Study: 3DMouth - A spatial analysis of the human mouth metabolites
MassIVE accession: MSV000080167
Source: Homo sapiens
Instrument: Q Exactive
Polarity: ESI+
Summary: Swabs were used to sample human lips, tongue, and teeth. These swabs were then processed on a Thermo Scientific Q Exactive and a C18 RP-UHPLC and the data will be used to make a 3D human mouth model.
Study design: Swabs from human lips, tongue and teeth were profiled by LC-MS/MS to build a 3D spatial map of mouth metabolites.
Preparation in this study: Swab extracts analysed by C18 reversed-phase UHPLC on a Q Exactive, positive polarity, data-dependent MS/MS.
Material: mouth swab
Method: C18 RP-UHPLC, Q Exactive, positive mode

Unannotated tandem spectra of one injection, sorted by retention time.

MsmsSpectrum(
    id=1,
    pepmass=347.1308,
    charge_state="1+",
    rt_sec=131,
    peakList={100.0761: 123, 107.0876: 7, 187.8079: 8, 225.1047: 11, 226.1081: 9, 232.0721: 11, 289.0984: 10, 289.1295: 41, 347.1308: 1000}
)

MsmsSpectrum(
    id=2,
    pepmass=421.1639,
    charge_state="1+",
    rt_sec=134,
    peakList={121.9908: 34, 140.0682: 1000, 144.0234: 33, 376.3792: 39, 383.7289: 33, 415.4583: 45}
)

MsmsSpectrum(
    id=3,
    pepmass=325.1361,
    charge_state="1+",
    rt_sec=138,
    peakList={87.0455: 40, 89.0602: 54, 99.0455: 16, 100.0761: 1000, 101.0601: 142, 101.0794: 53, 103.0757: 69, 117.0918: 11, 133.0877: 30, 147.1033: 19, 149.0710: 41, 175.0517: 14, 175.0887: 17, 192.0793: 43, 193.0639: 24, 193.1001: 69, 210.0872: 56, 211.1076: 51, 218.1121: 14, 226.0722: 25, 250.1224: 57, 251.1427: 26, 309.1963: 17, 325.1359: 123}
)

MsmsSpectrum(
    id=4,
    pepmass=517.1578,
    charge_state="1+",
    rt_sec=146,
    peakList={84.9598: 11, 159.0327: 11, 163.0278: 18, 203.0227: 17, 229.0381: 25, 247.0486: 14, 255.0542: 12, 273.0645: 29, 301.0592: 1000, 302.0625: 144, 303.0630: 18, 319.0697: 361, 320.0731: 57}
)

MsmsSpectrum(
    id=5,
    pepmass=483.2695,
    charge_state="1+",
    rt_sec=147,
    peakList={83.0860: 209, 84.0893: 13, 101.0965: 11, 121.0761: 27, 123.0918: 20, 149.0709: 126, 150.0744: 11, 167.0814: 1000, 168.0850: 101, 179.0815: 13, 193.0969: 29, 249.1594: 128, 250.1628: 27, 267.1698: 16}
)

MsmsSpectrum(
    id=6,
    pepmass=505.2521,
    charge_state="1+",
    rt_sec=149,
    peakList={89.0611: 22, 123.0930: 12, 145.0754: 31, 182.1928: 16, 239.0887: 1000, 240.0920: 120, 241.0970: 12, 289.1218: 12, 289.1519: 238, 290.1551: 41, 291.0301: 118, 309.0085: 17, 309.0409: 323}
)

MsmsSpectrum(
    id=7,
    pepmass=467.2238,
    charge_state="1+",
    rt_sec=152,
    peakList={466.2442: 6, 467.2249: 1000}
)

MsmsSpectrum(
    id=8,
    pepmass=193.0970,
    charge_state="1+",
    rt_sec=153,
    peakList={84.9611: 18, 88.0762: 62, 89.0611: 22, 94.0661: 13, 106.0667: 28, 107.0506: 18, 107.0744: 21, 107.9614: 30, 109.9593: 13, 117.9987: 15, 121.0776: 139, 124.0774: 61, 134.0854: 28, 135.0440: 276, 141.9718: 16, 141.9808: 9, 142.9800: 23, 149.0709: 241, 149.1072: 32, 150.0744: 31, 160.0654: 23, 169.9763: 25, 170.9729: 39, 171.0499: 11, 175.0528: 28, 175.0864: 68, 188.9261: 13, 193.1001: 1000}
)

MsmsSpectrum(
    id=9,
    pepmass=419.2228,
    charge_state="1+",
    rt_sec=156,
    peakList={123.0934: 200, 124.0961: 6, 149.0709: 52, 150.8248: 6, 155.0712: 6, 271.1597: 26, 272.1627: 5, 297.1363: 6, 419.2252: 1000}
)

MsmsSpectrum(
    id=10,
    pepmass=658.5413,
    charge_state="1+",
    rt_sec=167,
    peakList={99.9118: 16, 119.1344: 15, 135.9469: 148, 153.9559: 146, 175.9765: 440, 177.9932: 25, 193.9899: 96, 196.0046: 30, 203.9936: 23, 204.9771: 24, 205.9869: 1000, 206.0271: 25, 219.0077: 26, 223.9976: 182, 236.0361: 66, 238.0201: 14, 247.9898: 28, 266.0013: 28, 266.0444: 419, 280.1104: 22, 333.0453: 17, 334.0329: 17, 351.0528: 73, 379.0059: 20, 379.0499: 80, 380.0311: 139, 413.7838: 18, 440.0986: 21}
)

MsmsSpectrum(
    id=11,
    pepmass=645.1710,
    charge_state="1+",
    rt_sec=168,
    peakList={84.9599: 31, 100.9915: 27, 119.0017: 71, 137.0120: 32, 145.0169: 62, 163.0276: 668, 164.0309: 34, 181.0381: 180, 182.0423: 12, 191.0225: 981, 192.0259: 52, 209.0330: 192, 210.0369: 12, 365.0652: 1000, 366.0684: 191, 367.0692: 21, 383.0756: 192, 384.0791: 31}
)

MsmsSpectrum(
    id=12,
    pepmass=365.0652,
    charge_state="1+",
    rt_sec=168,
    peakList={84.9601: 78, 89.0600: 16, 100.9913: 66, 102.9705: 17, 119.0017: 165, 137.0120: 83, 145.0170: 86, 155.0700: 13, 161.0120: 13, 163.0276: 992, 164.0309: 50, 181.0381: 289, 182.0417: 16, 191.0225: 1000, 192.0258: 59, 209.0331: 188, 365.0651: 344}
)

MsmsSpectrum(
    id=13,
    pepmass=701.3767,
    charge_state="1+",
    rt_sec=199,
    peakList={92.9663: 7, 109.8833: 8, 189.7984: 7, 428.1074: 8, 454.3729: 7, 701.3718: 1000}
)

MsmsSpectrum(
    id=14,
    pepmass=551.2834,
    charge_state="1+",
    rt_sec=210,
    peakList={282.1228: 7, 551.2830: 1000}
)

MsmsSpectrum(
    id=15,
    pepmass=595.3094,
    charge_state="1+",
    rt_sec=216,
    peakList={123.0933: 6, 595.3091: 1000}
)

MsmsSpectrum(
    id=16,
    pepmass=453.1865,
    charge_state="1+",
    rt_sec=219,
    peakList={83.0496: 68, 89.0602: 59, 101.0600: 30, 107.0706: 27, 111.0443: 166, 127.0753: 42, 129.0546: 47, 155.0701: 768, 156.0734: 81, 173.0808: 404, 174.0841: 35, 175.0501: 98, 175.0860: 29, 193.0969: 35, 199.0964: 29, 201.0655: 31, 217.1069: 332, 218.1102: 45, 219.0762: 1000, 220.0795: 149, 237.0867: 152, 261.1329: 252, 262.1363: 38, 263.1021: 46, 281.1128: 75, 325.1393: 38, 435.1755: 52, 453.1864: 104}
)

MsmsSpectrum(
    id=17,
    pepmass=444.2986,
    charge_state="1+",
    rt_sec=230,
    peakList={87.0446: 46, 89.0602: 354, 90.0635: 13, 103.0757: 1000, 104.0791: 67, 117.0911: 33, 123.0918: 106, 131.0703: 11, 133.0859: 254, 134.0894: 14, 147.1015: 348, 148.1049: 28, 149.0708: 38, 177.1121: 74, 191.1277: 16, 221.1381: 16, 256.1241: 11, 297.1900: 19, 341.2171: 20, 385.2430: 28, 429.2687: 56}
)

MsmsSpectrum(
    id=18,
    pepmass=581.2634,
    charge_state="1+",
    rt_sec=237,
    peakList={83.0496: 73, 111.0442: 210, 149.0708: 93, 155.0701: 889, 156.0734: 101, 163.0276: 193, 173.0807: 214, 175.0503: 72, 193.0970: 186, 213.1017: 101, 215.1182: 50, 217.1069: 136, 231.1125: 181, 241.0967: 62, 251.0798: 1000, 252.0832: 103, 255.0527: 54, 259.1074: 561, 260.1104: 106, 273.0641: 214, 285.1223: 51, 303.1336: 135, 361.1165: 473, 362.1205: 92, 365.1696: 66, 475.2070: 66, 495.2741: 62, 522.2950: 68}
)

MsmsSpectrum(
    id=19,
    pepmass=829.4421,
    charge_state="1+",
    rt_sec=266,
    peakList={81.0704: 22, 83.0497: 68, 87.0446: 45, 89.0238: 21, 89.0602: 290, 101.0601: 34, 109.0651: 38, 111.0443: 173, 113.0599: 25, 127.0754: 47, 129.0546: 61, 133.0859: 134, 137.0596: 79, 155.0702: 1000, 156.0734: 85, 173.0807: 362, 174.0840: 30, 177.1119: 24, 181.0857: 42, 199.0963: 64, 217.1068: 251, 218.1103: 27, 261.1329: 136, 305.1592: 31, 345.1543: 23, 389.1802: 74, 433.2064: 59, 477.2319: 52}
)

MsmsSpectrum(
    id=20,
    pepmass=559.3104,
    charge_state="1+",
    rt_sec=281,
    peakList={83.0861: 62, 89.0601: 26, 103.0756: 25, 111.0919: 12, 123.0918: 149, 124.0954: 11, 128.1183: 19, 133.0860: 11, 149.0709: 172, 150.0746: 15, 155.0701: 24, 167.0814: 1000, 168.0849: 91, 173.0811: 13, 193.0604: 12, 249.1589: 20, 297.1337: 15, 315.1444: 53, 316.1472: 11, 341.1233: 16, 359.1345: 366, 360.1377: 89, 441.2129: 78, 442.2161: 24}
)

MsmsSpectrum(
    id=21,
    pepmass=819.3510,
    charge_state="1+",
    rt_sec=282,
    peakList={83.0501: 5, 89.0609: 8, 103.0765: 7, 111.0446: 26, 155.0703: 132, 173.0832: 53, 193.1005: 5, 217.1074: 43, 219.0802: 18, 261.1375: 5, 389.1859: 6, 433.2151: 7, 775.3811: 20, 776.3723: 7, 819.3512: 1000}
)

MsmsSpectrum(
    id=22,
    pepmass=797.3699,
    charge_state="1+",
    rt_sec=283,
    peakList={83.0497: 65, 111.0443: 187, 129.0547: 52, 149.0709: 79, 155.0702: 1000, 156.0735: 120, 173.0808: 292, 174.0869: 48, 175.0502: 79, 175.0869: 51, 193.1001: 157, 213.1019: 66, 217.1069: 260, 218.1139: 47, 231.1126: 108, 241.0971: 51, 259.1075: 408, 260.1115: 77, 285.1280: 53, 303.1337: 109, 365.1702: 60, 389.1790: 51, 433.2064: 77, 434.2184: 57, 475.2074: 76, 519.2319: 55, 753.3433: 43, 797.3688: 175}
)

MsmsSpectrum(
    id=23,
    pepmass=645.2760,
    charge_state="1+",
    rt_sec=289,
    peakList={89.0611: 169, 107.0718: 241, 111.0443: 277, 129.0547: 90, 149.0708: 735, 150.0745: 85, 155.0701: 979, 156.0736: 87, 173.0807: 421, 175.0526: 109, 175.0864: 120, 193.0970: 558, 213.1020: 141, 215.1176: 77, 217.1068: 908, 218.1100: 112, 219.0762: 1000, 220.0832: 141, 241.0970: 79, 255.1338: 132, 259.1075: 412, 261.1334: 153, 281.1129: 245, 323.1135: 264, 365.1702: 576, 366.1742: 138, 391.1476: 78, 645.2750: 228}
)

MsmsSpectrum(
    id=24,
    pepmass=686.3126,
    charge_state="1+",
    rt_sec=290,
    peakList={83.0497: 52, 107.0705: 46, 111.0443: 167, 129.0547: 56, 155.0702: 1000, 156.0735: 92, 173.0808: 437, 174.0844: 40, 199.0963: 41, 217.1069: 519, 218.1102: 67, 219.0762: 723, 220.0797: 95, 237.0866: 87, 261.1330: 237, 263.1024: 69, 281.1128: 142, 325.1392: 109, 345.1544: 38, 389.1801: 299, 390.1833: 70, 391.1467: 50, 433.2063: 152, 434.2103: 42, 435.1747: 127, 477.2318: 92, 669.2860: 278, 670.2889: 132}
)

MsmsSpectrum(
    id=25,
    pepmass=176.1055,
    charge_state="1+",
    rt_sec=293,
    peakList={81.0461: 36, 82.0531: 628, 83.0571: 30, 83.0618: 42, 88.0230: 24, 93.0452: 59, 94.0531: 131, 95.0608: 303, 96.0692: 42, 108.0574: 25, 108.0686: 128, 109.0407: 20, 109.0777: 22, 120.0558: 96, 122.0716: 37, 134.0713: 403, 135.0792: 848, 136.0754: 30, 136.0872: 70, 137.0839: 28, 137.0960: 22, 148.0889: 24, 149.0233: 129, 149.0843: 39, 149.0968: 26, 153.0897: 56, 161.0822: 121, 176.1056: 1000}
)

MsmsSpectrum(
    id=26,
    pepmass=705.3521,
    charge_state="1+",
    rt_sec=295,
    peakList={83.0497: 53, 83.0862: 14, 84.0449: 62, 101.0603: 19, 101.0712: 34, 103.0868: 29, 111.0443: 134, 113.0598: 14, 127.0755: 30, 129.0548: 35, 155.0702: 1000, 156.0735: 80, 173.0808: 268, 174.0842: 25, 199.0965: 31, 217.1069: 353, 218.1102: 34, 261.1331: 34, 345.1530: 14, 389.1797: 60, 390.1845: 13, 433.2064: 40, 561.2515: 14, 605.2798: 152, 606.2836: 51, 649.3060: 378, 650.3098: 143, 651.3115: 23}
)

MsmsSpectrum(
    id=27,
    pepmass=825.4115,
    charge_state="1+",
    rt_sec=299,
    peakList={83.0497: 70, 89.0602: 114, 101.0601: 29, 109.0650: 19, 111.0443: 163, 113.0599: 24, 127.0755: 47, 129.0547: 47, 133.0859: 45, 137.0597: 49, 155.0702: 1000, 156.0735: 87, 173.0808: 355, 174.0841: 28, 181.0859: 21, 199.0964: 44, 217.1069: 293, 218.1102: 33, 261.1330: 93, 305.1589: 21, 345.1542: 18, 389.1802: 64, 433.2065: 71, 477.2317: 19, 605.2801: 28, 649.3063: 25, 693.3312: 21, 825.4100: 24}
)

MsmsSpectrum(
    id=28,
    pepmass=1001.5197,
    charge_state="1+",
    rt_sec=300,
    peakList={83.0497: 73, 87.0445: 27, 89.0602: 189, 101.0601: 28, 109.0650: 34, 111.0443: 152, 113.0599: 23, 127.0755: 47, 129.0546: 58, 133.0859: 86, 137.0596: 65, 155.0701: 1000, 156.0735: 87, 173.0807: 338, 174.0839: 26, 181.0857: 40, 199.0963: 62, 217.1068: 274, 218.1103: 27, 261.1329: 118, 305.1587: 29, 352.1162: 47, 353.1170: 23, 389.1800: 56, 433.2063: 75, 477.2328: 33, 649.3062: 21, 693.3313: 22}
)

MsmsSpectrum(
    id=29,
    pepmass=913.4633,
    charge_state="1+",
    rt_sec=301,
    peakList={83.0497: 66, 89.0602: 156, 101.0601: 27, 109.0651: 28, 111.0443: 159, 113.0599: 22, 127.0755: 45, 129.0547: 59, 133.0859: 78, 137.0597: 64, 155.0702: 1000, 156.0735: 84, 173.0808: 367, 174.0841: 27, 181.0857: 32, 199.0964: 55, 217.1068: 293, 218.1102: 30, 261.1330: 104, 305.1591: 29, 345.1537: 19, 389.1802: 68, 433.2063: 78, 434.2101: 19, 477.2319: 25, 605.2810: 20, 649.3069: 26, 693.3323: 25}
)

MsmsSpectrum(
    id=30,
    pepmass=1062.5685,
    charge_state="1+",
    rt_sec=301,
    peakList={83.0496: 59, 87.0445: 29, 89.0602: 217, 101.0600: 29, 109.0650: 40, 111.0443: 154, 127.0754: 42, 129.0546: 56, 133.0859: 119, 137.0596: 86, 155.0701: 1000, 156.0734: 87, 173.0807: 398, 174.0840: 33, 177.1118: 25, 181.0857: 56, 199.0963: 74, 217.1068: 305, 218.1101: 33, 261.1329: 139, 305.1587: 40, 389.1801: 73, 433.2067: 87, 477.2326: 42, 605.2809: 24, 649.3057: 34, 693.3317: 32, 737.3578: 26}
)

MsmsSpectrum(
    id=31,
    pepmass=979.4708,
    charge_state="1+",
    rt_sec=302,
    peakList={155.0723: 14, 979.4708: 1000}
)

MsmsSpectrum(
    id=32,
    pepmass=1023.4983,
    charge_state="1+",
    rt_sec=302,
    peakList={155.0711: 12, 173.0829: 8, 807.3953: 5, 1023.4969: 1000}
)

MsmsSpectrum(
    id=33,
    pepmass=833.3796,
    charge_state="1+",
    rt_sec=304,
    peakList={83.0497: 91, 101.0601: 53, 111.0443: 431, 123.0807: 44, 127.0758: 40, 129.0547: 165, 147.0650: 61, 147.0796: 27, 155.0702: 1000, 156.0736: 87, 173.0808: 429, 174.0841: 36, 175.0752: 44, 185.0805: 42, 199.0962: 41, 217.1069: 394, 218.1105: 44, 229.1068: 149, 261.1333: 30, 327.1422: 26, 345.1549: 24, 371.1700: 28, 389.1801: 85, 401.1804: 24, 433.2061: 123, 434.2120: 29, 649.3076: 30, 833.3772: 661}
)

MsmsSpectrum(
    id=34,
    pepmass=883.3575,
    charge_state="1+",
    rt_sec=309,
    peakList={103.0763: 8, 111.0444: 17, 149.0724: 9, 155.0702: 100, 173.0806: 35, 217.1069: 53, 219.0764: 45, 389.1867: 10, 405.1681: 6, 433.2160: 18, 543.2497: 6, 561.2594: 10, 621.2739: 5, 709.3138: 22, 710.3248: 6, 717.3035: 13, 735.2927: 21, 736.3120: 13, 839.3773: 8, 883.3570: 1000}
)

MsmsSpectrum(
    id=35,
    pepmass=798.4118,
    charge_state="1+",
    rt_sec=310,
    peakList={83.0505: 41, 89.0603: 40, 101.0611: 25, 109.0662: 25, 111.0456: 151, 127.0757: 35, 129.0549: 48, 137.0615: 61, 155.0702: 1000, 156.0736: 91, 173.0807: 308, 174.0868: 25, 199.0963: 40, 217.1069: 289, 218.1104: 34, 261.1331: 138, 262.1402: 24, 389.1802: 82, 433.2065: 184, 434.2107: 50, 459.2304: 25, 477.2324: 50, 605.2806: 38, 649.3068: 106, 650.3162: 36, 693.3320: 188, 694.3353: 88, 781.3833: 32}
)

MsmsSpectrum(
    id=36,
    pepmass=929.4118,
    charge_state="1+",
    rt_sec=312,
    peakList={83.0496: 56, 89.0602: 33, 101.0600: 23, 107.0705: 40, 111.0443: 161, 127.0754: 38, 129.0546: 50, 155.0701: 1000, 156.0734: 89, 173.0808: 305, 174.0840: 25, 199.0963: 38, 201.0655: 24, 217.1068: 406, 218.1101: 44, 219.0762: 422, 220.0795: 50, 261.1329: 87, 263.1024: 47, 281.1128: 63, 325.1389: 46, 389.1802: 68, 433.2064: 174, 434.2097: 43, 435.1743: 54, 649.3057: 73, 650.3092: 25, 929.4109: 39}
)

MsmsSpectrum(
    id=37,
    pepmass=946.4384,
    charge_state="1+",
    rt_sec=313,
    peakList={83.0497: 53, 89.0602: 29, 107.0706: 41, 111.0443: 174, 127.0754: 34, 129.0547: 52, 155.0701: 1000, 156.0735: 89, 173.0808: 311, 199.0963: 35, 217.1068: 422, 218.1104: 45, 219.0762: 441, 220.0794: 51, 261.1330: 97, 263.1023: 47, 281.1129: 78, 325.1391: 49, 389.1802: 73, 391.1482: 28, 433.2066: 225, 434.2098: 53, 435.1735: 62, 607.2489: 31, 649.3065: 103, 650.3089: 40, 929.4113: 84, 930.4148: 56}
)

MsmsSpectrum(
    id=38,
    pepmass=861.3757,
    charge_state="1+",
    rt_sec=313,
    peakList={107.0705: 81, 111.0442: 245, 129.0546: 63, 149.0708: 393, 155.0701: 1000, 156.0734: 89, 173.0807: 304, 175.0501: 75, 175.0865: 97, 193.0970: 332, 213.1019: 91, 217.1068: 426, 219.0761: 456, 220.0795: 55, 231.1125: 77, 241.0967: 65, 255.1333: 57, 259.1073: 391, 260.1106: 60, 261.1331: 90, 281.1127: 66, 303.1333: 78, 323.1132: 113, 365.1701: 310, 366.1733: 66, 433.2062: 190, 581.2691: 76, 861.3750: 96}
)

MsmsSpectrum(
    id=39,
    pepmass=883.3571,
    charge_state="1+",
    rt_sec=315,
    peakList={83.0505: 5, 111.0457: 29, 129.0559: 5, 149.0721: 5, 155.0702: 159, 173.0809: 60, 199.0990: 12, 217.1069: 62, 219.0762: 62, 261.1367: 14, 281.1147: 5, 389.1873: 19, 405.1691: 6, 433.2051: 28, 543.2523: 11, 558.2206: 6, 561.2597: 6, 605.2943: 14, 621.2692: 6, 691.3084: 5, 709.3111: 21, 710.3344: 5, 717.2975: 14, 735.2908: 21, 839.3831: 6, 883.3570: 1000}
)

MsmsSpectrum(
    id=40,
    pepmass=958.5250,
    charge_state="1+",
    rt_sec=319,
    peakList={83.0495: 66, 89.0602: 127, 101.0601: 72, 111.0443: 235, 123.0805: 233, 129.0546: 123, 133.0860: 60, 137.0598: 53, 149.0709: 141, 155.0701: 1000, 156.0731: 64, 173.0807: 681, 174.0838: 37, 183.1012: 44, 199.0961: 46, 217.1068: 383, 227.1271: 85, 245.1382: 49, 261.1329: 94, 271.1436: 116, 327.2061: 108, 345.1542: 56, 389.1801: 92, 417.2115: 35, 433.2073: 56, 589.2847: 41, 633.3113: 343, 634.3165: 55}
)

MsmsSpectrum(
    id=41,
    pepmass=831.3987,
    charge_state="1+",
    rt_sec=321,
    peakList={89.0607: 18, 99.0451: 10, 103.0768: 43, 111.0452: 21, 149.0726: 10, 155.0722: 120, 173.0833: 57, 217.1103: 12, 219.0785: 19, 251.0837: 14, 438.2511: 10, 516.1855: 70, 516.6882: 26, 548.6271: 10, 831.3977: 1000}
)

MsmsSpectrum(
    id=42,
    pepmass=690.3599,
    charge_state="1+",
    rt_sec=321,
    peakList={83.0498: 86, 89.0612: 40, 99.0455: 37, 101.0601: 61, 103.0760: 65, 103.0881: 89, 111.0443: 250, 127.0770: 43, 129.0547: 102, 149.0710: 73, 155.0701: 1000, 156.0739: 104, 173.0833: 473, 174.0848: 70, 192.0784: 27, 193.0997: 37, 199.0995: 39, 217.1070: 385, 218.1109: 68, 219.0771: 82, 261.1336: 60, 345.1580: 33, 389.1805: 74, 433.2065: 93, 589.2983: 46, 633.3110: 147, 634.3139: 93, 649.3197: 54}
)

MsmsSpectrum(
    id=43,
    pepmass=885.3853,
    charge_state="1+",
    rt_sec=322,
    peakList={83.0496: 60, 89.0601: 30, 107.0704: 28, 111.0442: 161, 127.0754: 46, 129.0547: 52, 155.0701: 1000, 156.0734: 81, 173.0807: 348, 174.0839: 29, 199.0961: 33, 217.1068: 363, 218.1100: 38, 219.0761: 439, 220.0795: 54, 237.0863: 33, 261.1328: 92, 263.1023: 50, 281.1125: 72, 325.1388: 75, 345.1538: 27, 347.1597: 26, 389.1798: 129, 433.2062: 104, 434.2100: 31, 435.1744: 58, 605.2797: 58, 885.3855: 53}
)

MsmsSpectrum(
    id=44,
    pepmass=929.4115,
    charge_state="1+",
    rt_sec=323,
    peakList={83.0497: 58, 89.0602: 35, 101.0600: 23, 107.0705: 47, 111.0443: 183, 127.0754: 35, 129.0546: 40, 155.0701: 1000, 156.0734: 86, 173.0808: 291, 174.0842: 27, 199.0965: 39, 217.1068: 391, 218.1102: 40, 219.0762: 448, 220.0795: 54, 261.1330: 79, 263.1024: 46, 281.1126: 64, 325.1390: 76, 347.1595: 25, 389.1802: 65, 433.2064: 170, 434.2098: 38, 435.1736: 46, 649.3058: 66, 650.3093: 25, 929.4109: 22}
)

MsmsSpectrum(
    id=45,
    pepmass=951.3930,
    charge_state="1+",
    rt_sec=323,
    peakList={155.0702: 7, 473.2076: 5, 543.2437: 6, 759.3451: 6, 777.3542: 6, 907.4048: 18, 908.4067: 11, 951.3932: 1000}
)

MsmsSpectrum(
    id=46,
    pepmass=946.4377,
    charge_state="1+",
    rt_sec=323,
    peakList={83.0496: 54, 89.0602: 32, 107.0705: 50, 111.0443: 173, 127.0754: 34, 129.0547: 39, 155.0701: 1000, 156.0734: 82, 173.0807: 302, 174.0840: 27, 199.0963: 33, 217.1068: 407, 218.1101: 48, 219.0761: 459, 220.0795: 57, 261.1329: 96, 263.1021: 44, 281.1127: 89, 325.1389: 76, 389.1804: 67, 433.2063: 212, 434.2094: 53, 435.1737: 64, 484.1833: 47, 649.3058: 95, 650.3084: 39, 929.4113: 68, 930.4156: 40}
)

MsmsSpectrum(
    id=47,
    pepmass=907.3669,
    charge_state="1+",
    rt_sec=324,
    peakList={111.0448: 6, 155.0721: 22, 173.0833: 9, 473.2079: 12, 499.2219: 8, 621.2707: 8, 689.3130: 10, 715.3187: 6, 863.3828: 37, 864.3821: 20, 907.3666: 1000}
)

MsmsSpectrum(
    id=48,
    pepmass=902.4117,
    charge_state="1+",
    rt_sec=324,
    peakList={83.0497: 50, 111.0443: 150, 127.0754: 34, 129.0547: 45, 155.0701: 1000, 156.0735: 86, 173.0808: 341, 199.0965: 39, 217.1068: 416, 218.1100: 45, 219.0762: 476, 220.0794: 55, 237.0865: 42, 261.1331: 115, 263.1025: 53, 281.1127: 72, 325.1388: 72, 347.1594: 36, 389.1801: 142, 390.1838: 35, 391.1464: 31, 433.2065: 159, 434.2107: 34, 435.1746: 77, 605.2800: 70, 649.3044: 31, 885.3864: 107, 886.3884: 60}
)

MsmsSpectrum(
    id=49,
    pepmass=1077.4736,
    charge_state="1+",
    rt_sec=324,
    peakList={83.0497: 72, 107.0718: 47, 111.0456: 211, 129.0547: 59, 149.0709: 292, 155.0701: 1000, 156.0758: 85, 173.0808: 282, 175.0526: 66, 175.0867: 84, 193.0970: 251, 213.1019: 86, 217.1068: 342, 219.0762: 349, 231.1127: 57, 241.0967: 61, 259.1073: 327, 260.1107: 46, 261.1330: 66, 303.1334: 60, 323.1133: 63, 365.1702: 191, 389.1802: 44, 433.2061: 139, 435.1746: 44, 581.2695: 61, 649.3060: 44, 1077.4733: 52}
)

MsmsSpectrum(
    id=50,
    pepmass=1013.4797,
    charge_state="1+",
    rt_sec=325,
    peakList={83.0505: 61, 87.0930: 49, 111.0443: 204, 129.0547: 57, 149.0730: 86, 155.0701: 1000, 156.0757: 87, 173.0807: 254, 175.0502: 65, 193.0970: 129, 213.1053: 62, 217.1068: 242, 231.1126: 135, 241.0968: 73, 251.0798: 240, 259.1073: 453, 260.1108: 75, 261.1326: 58, 273.0641: 58, 303.1335: 141, 361.1164: 355, 362.1196: 57, 365.1696: 81, 389.1880: 53, 433.2066: 83, 475.2071: 73, 519.2336: 67, 1013.4685: 86}
)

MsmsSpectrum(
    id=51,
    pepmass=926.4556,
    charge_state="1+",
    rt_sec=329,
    peakList={83.0497: 49, 83.0861: 14, 101.0600: 17, 111.0442: 127, 113.0599: 16, 127.0754: 32, 129.0546: 38, 137.0597: 15, 155.0701: 1000, 156.0734: 92, 173.0807: 244, 174.0840: 20, 199.0963: 32, 217.1068: 266, 218.1100: 31, 261.1329: 37, 345.1538: 19, 389.1799: 64, 390.1838: 14, 433.2063: 83, 434.2093: 20, 821.3785: 27, 822.3832: 16, 865.4048: 179, 866.4084: 110, 867.4103: 20, 909.4318: 41, 910.4349: 20}
)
